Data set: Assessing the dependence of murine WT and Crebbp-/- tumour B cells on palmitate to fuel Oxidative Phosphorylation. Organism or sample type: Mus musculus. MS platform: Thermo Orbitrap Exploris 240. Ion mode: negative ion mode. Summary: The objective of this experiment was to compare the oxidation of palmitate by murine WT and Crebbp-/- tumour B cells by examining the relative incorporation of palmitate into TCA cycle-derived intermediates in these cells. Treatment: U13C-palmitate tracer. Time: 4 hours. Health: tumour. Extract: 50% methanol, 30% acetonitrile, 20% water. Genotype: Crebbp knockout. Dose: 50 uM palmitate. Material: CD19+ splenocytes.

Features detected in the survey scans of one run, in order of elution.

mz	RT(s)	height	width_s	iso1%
381.232	74	8.3e4	6	-
397.227	74	7.6e4	5	-
72.825	74	5.7e4	4	-
262.145	74	5.6e4	14	-
84.948	74	5.4e4	5	-
297.153	75	6.2e5	12	-
740.525	75	5.9e5	22	53
395.244	75	2.7e5	11	-
307.195	75	2.4e5	12	-
77.477	75	2.2e5	12	-
326.234	75	2.1e5	12	-
736.490	75	9.0e4	9	-
309.280	75	8.6e4	6	-
327.233	75	8.5e4	6	-
895.590	75	8.1e4	5	-
855.503	75	7.2e4	7	-
87.838	75	5.8e4	5	-
743.543	76	3.4e5	23	-
279.233	76	3.1e5	12	-
309.174	76	2.2e5	10	-
782.594	76	2.2e5	17	51
303.233	76	1.4e5	7	-
340.203	76	1.2e5	15	-
509.288	76	9.6e4	10	-
644.599	76	8.5e4	7	-
435.958	76	7.2e4	5	-
746.535	76	5.7e4	6	-
776.560	77	6.4e5	18	-
250.145	77	4.5e5	10	-
681.296	77	4.1e5	11	39
840.540	77	3.1e5	12	-
715.511	77	3.1e5	21	-
754.562	77	2.8e5	16	-
766.598	77	2.1e5	18	-
725.532	77	2.0e5	16	-
882.609	77	1.9e5	8	-
768.614	77	1.6e5	20	-
655.148	77	1.4e5	9	-
243.196	77	1.4e5	7	-
536.505	77	1.3e5	12	-
298.203	77	1.2e5	9	-
729.563	77	7.9e4	5	-
77.589	77	7.7e4	10	-
430.377	77	6.7e4	4	-
209.085	78	7.5e5	7	12
878.592	78	2.5e5	15	47
277.145	78	1.6e5	13	-
362.237	78	1.6e5	11	-
256.226	78	1.5e5	11	-
639.153	78	1.4e5	15	-
762.567	78	1.2e5	17	-
378.291	78	1.1e5	5	-
796.561	78	1.0e5	16	-
248.080	78	9.8e4	5	-
93.618	78	9.7e4	17	-
483.273	78	8.8e4	6	-
433.155	78	8.5e4	10	-
752.526	78	6.2e4	6	-
241.217	79	7.5e5	16	-
858.609	79	6.9e5	17	34
834.609	79	4.2e5	15	-
313.079	79	3.3e5	13	-
299.259	79	2.8e5	12	-
892.571	79	2.3e5	14	47
270.252	79	2.1e5	19	-
269.212	79	2.1e5	14	-
255.176	79	2.1e5	16	-
894.587	79	2.0e5	8	-
832.608	79	1.7e5	20	-
784.600	79	1.6e5	19	-
298.157	79	1.6e5	11	-
811.613	79	1.5e5	6	-
90.951	79	1.4e5	20	-
342.229	79	1.3e5	8	-
255.196	79	9.1e4	7	-
864.539	79	7.5e4	8	-
91.063	79	7.5e4	8	-
331.264	79	6.6e4	7	-
307.264	79	6.5e4	8	-
283.273	80	6.9e5	9	-
199.170	80	6.3e5	9	-
778.561	80	5.2e5	17	-
871.590	80	4.7e5	22	55
808.595	80	4.4e5	18	26
115.030	80	4.3e5	9	-
255.247	80	2.7e5	16	-
824.647	80	2.5e5	18	-
417.322	80	2.4e5	16	-
293.176	80	1.8e5	12	-
684.547	80	1.7e5	14	-
727.548	80	1.6e5	17	-
299.202	80	1.5e5	5	-
286.274	80	1.1e5	15	-
367.358	80	1.1e5	9	-
887.643	80	1.0e5	9	-
838.630	80	1.0e5	5	-
295.228	80	9.4e4	8	-
890.555	80	7.9e4	6	-
671.466	80	7.3e4	15	-
255.221	80	6.7e5	9	-
